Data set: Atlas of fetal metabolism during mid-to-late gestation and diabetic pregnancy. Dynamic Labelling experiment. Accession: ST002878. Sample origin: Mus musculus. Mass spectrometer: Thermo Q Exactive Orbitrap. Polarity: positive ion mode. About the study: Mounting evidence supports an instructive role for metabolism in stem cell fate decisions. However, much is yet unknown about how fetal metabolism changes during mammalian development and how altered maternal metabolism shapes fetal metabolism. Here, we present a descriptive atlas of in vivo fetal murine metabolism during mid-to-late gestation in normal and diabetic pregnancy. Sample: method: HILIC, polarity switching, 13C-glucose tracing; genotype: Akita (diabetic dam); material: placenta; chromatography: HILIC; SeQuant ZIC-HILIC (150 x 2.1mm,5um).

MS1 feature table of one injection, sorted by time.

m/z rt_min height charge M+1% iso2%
118.0861 0.70 1.1e5 - - -
385.2718 1.55 9.1e4 - - -
234.0762 1.61 5.0e5 1 7 4
654.3289 1.66 1.1e6 - - -
485.2878 1.71 4.8e5 - - -
81.0696 1.71 2.0e5 - - -
663.4511 1.71 2.0e5 - - -
792.5493 1.71 1.3e5 - - -
768.5497 1.71 1.2e5 - - -
419.3133 1.71 1.0e5 - - -
282.2779 1.77 4.4e8 1 20 2
563.5488 1.77 6.6e7 1 39 10
280.2627 1.77 6.1e7 1 19 8
284.2935 1.77 2.1e7 1 20 1
561.5332 1.77 1.2e7 1 40 -
265.2517 1.77 1.2e7 1 20 2
263.2360 1.77 8.7e6 1 21 -
170.1170 1.77 6.2e6 1 8 -
109.1011 1.77 6.0e6 1 7 -
153.0905 1.77 4.5e6 1 9 -
135.0800 1.77 4.3e6 1 9 -
247.2412 1.77 4.0e6 1 17 -
155.1061 1.77 3.9e6 1 9 -
188.1275 1.77 2.9e6 1 12 -
142.1222 1.77 2.6e6 1 7 -
245.2255 1.77 2.3e6 1 15 -
611.5333 1.77 2.2e6 - - -
125.0958 1.77 2.1e6 1 7 -
310.3090 1.77 2.0e6 1 29 -
298.2728 1.77 1.9e6 1 19 -
352.2443 1.77 1.9e6 - - -
107.0855 1.77 1.8e6 - - -
304.2597 1.77 1.5e6 1 23 -
118.0650 1.77 1.4e6 - - -
198.1846 1.77 1.3e6 - - -
194.1145 1.77 1.3e6 - - -
184.1690 1.77 1.1e6 - - -
338.3402 1.77 1.1e6 1 22 -
806.5660 1.77 1.1e6 1 43 -
212.2001 1.77 1.1e6 - - -
152.1065 1.77 1.1e6 - - -
182.1533 1.77 1.0e6 - - -
173.1360 1.77 9.1e5 - - -
111.0804 1.77 8.8e5 - - -
226.2158 1.77 8.8e5 - - -
70.5688 1.77 8.7e5 - - -
170.1534 1.77 8.2e5 1 15 -
114.0912 1.77 8.0e5 - - -
156.1378 1.77 7.3e5 - - -
210.1481 1.77 7.3e5 - - -
171.1009 1.77 7.3e5 - - -
149.1320 1.77 7.1e5 - - -
559.5177 1.77 6.9e5 1 38 -
312.3243 1.77 6.4e5 - - -
135.1164 1.77 6.4e5 - - -
591.5800 1.77 6.4e5 - - -
123.1166 1.77 6.2e5 - - -
240.2314 1.77 6.1e5 - - -
173.1167 1.77 6.0e5 1 12 58
119.0853 1.77 6.0e5 - - -
193.1217 1.77 5.9e5 - - -
808.5807 1.77 5.5e5 1 47 -
147.1163 1.77 5.3e5 - - -
212.1637 1.77 5.3e5 1 16 -
117.0697 1.77 5.1e5 - - -
93.0700 1.77 5.1e5 - - -
137.0956 1.77 5.0e5 - - -
128.1067 1.77 4.9e5 - - -
163.1476 1.77 4.7e5 - - -
121.1010 1.77 4.6e5 - - -
312.2513 1.77 4.2e5 - - -
133.1008 1.77 3.9e5 - - -
105.0699 1.77 3.6e5 - - -
619.6112 1.77 3.5e5 - - -
83.0849 1.77 3.4e5 - - -
165.1633 1.77 3.4e5 - - -
165.1269 1.77 3.3e5 - - -
95.0857 1.77 3.3e5 - - -
210.1092 1.77 3.2e5 - - -
179.1789 1.77 3.1e5 - - -
306.2395 1.77 3.0e5 - - -
224.2002 1.77 3.0e5 - - -
210.1846 1.77 2.9e5 - - -
165.1119 1.77 2.9e5 - - -
780.5498 1.77 2.8e5 1 51 -
72.0440 1.77 2.7e5 - - -
250.1403 1.77 2.7e5 - - -
192.1377 1.77 2.6e5 - - -
200.1638 1.77 2.6e5 - - -
137.1320 1.77 2.6e5 - - -
177.1632 1.77 2.6e5 - - -
167.1426 1.77 2.5e5 - - -
195.1374 1.77 2.5e5 - - -
189.1115 1.77 2.4e5 - - -
325.3200 1.77 2.3e5 - - -
168.1378 1.77 2.3e5 - - -
91.0544 1.77 2.3e5 - - -
139.1113 1.77 2.2e5 - - -
191.1788 1.77 2.1e5 - - -
181.1581 1.77 1.9e5 - - -
